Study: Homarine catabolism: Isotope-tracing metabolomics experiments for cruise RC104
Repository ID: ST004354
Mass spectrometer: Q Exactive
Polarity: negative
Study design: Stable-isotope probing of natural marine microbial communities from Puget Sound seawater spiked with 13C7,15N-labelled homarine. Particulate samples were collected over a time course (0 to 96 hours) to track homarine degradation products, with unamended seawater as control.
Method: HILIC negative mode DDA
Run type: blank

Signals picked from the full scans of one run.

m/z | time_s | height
174.078 | 1196 | 2.1e4
119.035 | 1196 | 1.9e4
176.057 | 1196 | 1.9e4
219.088 | 1196 | 1.8e4
159.030 | 1196 | 1.7e4
92.966 | 1196 | 1.6e4
188.093 | 1196 | 1.5e4
108.044 | 1196 | 1.2e4
61.016 | 1197 | 4.0e4
61.036 | 1197 | 3.8e4
206.937 | 1197 | 1.4e4
274.881 | 1199 | 2.0e4
278.881 | 1199 | 1.7e4
234.932 | 1200 | 2.2e4
220.916 | 1200 | 1.4e4
165.018 | 1200 | 1.4e4
61.115 | 1201 | 8.4e4
212.874 | 1201 | 4.6e4
211.279 | 1201 | 4.4e4
235.121 | 1201 | 1.9e4
227.915 | 1201 | 1.8e4
277.889 | 1201 | 1.6e4
154.959 | 1203 | 2.3e4
203.057 | 1203 | 1.5e4
198.955 | 1204 | 1.5e4
61.004 | 1204 | 1.2e4
76.990 | 1207 | 4.8e4
61.016 | 1207 | 4.2e4
121.028 | 1207 | 2.8e4
212.132 | 1208 | 3.0e4
306.885 | 1208 | 2.1e4
133.984 | 1208 | 1.8e4
117.091 | 1208 | 1.2e4
143.914 | 1208 | 1.2e4
136.939 | 1209 | 1.4e4
157.010 | 1209 | 1.2e4
280.905 | 1211 | 7.1e4
288.886 | 1211 | 2.0e4
61.036 | 1211 | 1.9e4
61.998 | 1213 | 2.7e4
93.044 | 1214 | 1.8e4
156.938 | 1214 | 1.7e4
217.072 | 1214 | 1.6e4
237.124 | 1214 | 1.3e4
222.929 | 1216 | 4.0e4
255.900 | 1216 | 2.1e4
206.162 | 1216 | 1.8e4
211.066 | 1216 | 1.6e4
157.010 | 1216 | 1.5e4
154.971 | 1216 | 1.2e4
61.115 | 1217 | 9.3e4
278.881 | 1217 | 1.3e4
95.975 | 1217 | 1.3e4
219.088 | 1218 | 2.1e4
149.054 | 1218 | 2.0e4
122.071 | 1218 | 1.8e4
189.041 | 1218 | 1.7e4
203.057 | 1218 | 1.6e4
88.003 | 1218 | 1.3e4
218.068 | 1218 | 1.3e4
119.048 | 1218 | 1.3e4
209.067 | 1218 | 1.3e4
178.072 | 1218 | 1.2e4
165.041 | 1218 | 1.2e4
112.003 | 1218 | 1.2e4
104.024 | 1220 | 4.1e4
182.963 | 1220 | 3.2e4
235.904 | 1220 | 2.6e4
127.014 | 1220 | 1.4e4
303.876 | 1220 | 1.3e4
161.046 | 1221 | 4.7e4
123.038 | 1221 | 1.3e4
214.933 | 1223 | 4.7e4
212.017 | 1223 | 3.7e4
181.958 | 1223 | 2.1e4
207.088 | 1223 | 1.9e4
338.896 | 1223 | 1.7e4
312.902 | 1223 | 1.6e4
212.124 | 1223 | 1.3e4
202.918 | 1223 | 1.3e4
182.955 | 1224 | 2.2e4
198.955 | 1224 | 1.8e4
261.891 | 1224 | 1.2e4
118.008 | 1225 | 7.0e4
190.918 | 1225 | 6.2e4
254.926 | 1225 | 1.3e4
61.017 | 1226 | 3.6e4
61.025 | 1226 | 1.8e4
106.048 | 1226 | 1.5e4
206.162 | 1226 | 1.4e4
143.045 | 1228 | 1.4e4
304.920 | 1228 | 1.2e4
210.078 | 1229 | 2.0e4
143.035 | 1229 | 1.8e4
168.040 | 1229 | 1.6e4
155.035 | 1229 | 1.5e4
224.907 | 1229 | 1.4e4
160.948 | 1229 | 1.3e4
132.038 | 1229 | 1.3e4
356.858 | 1230 | 1.7e4
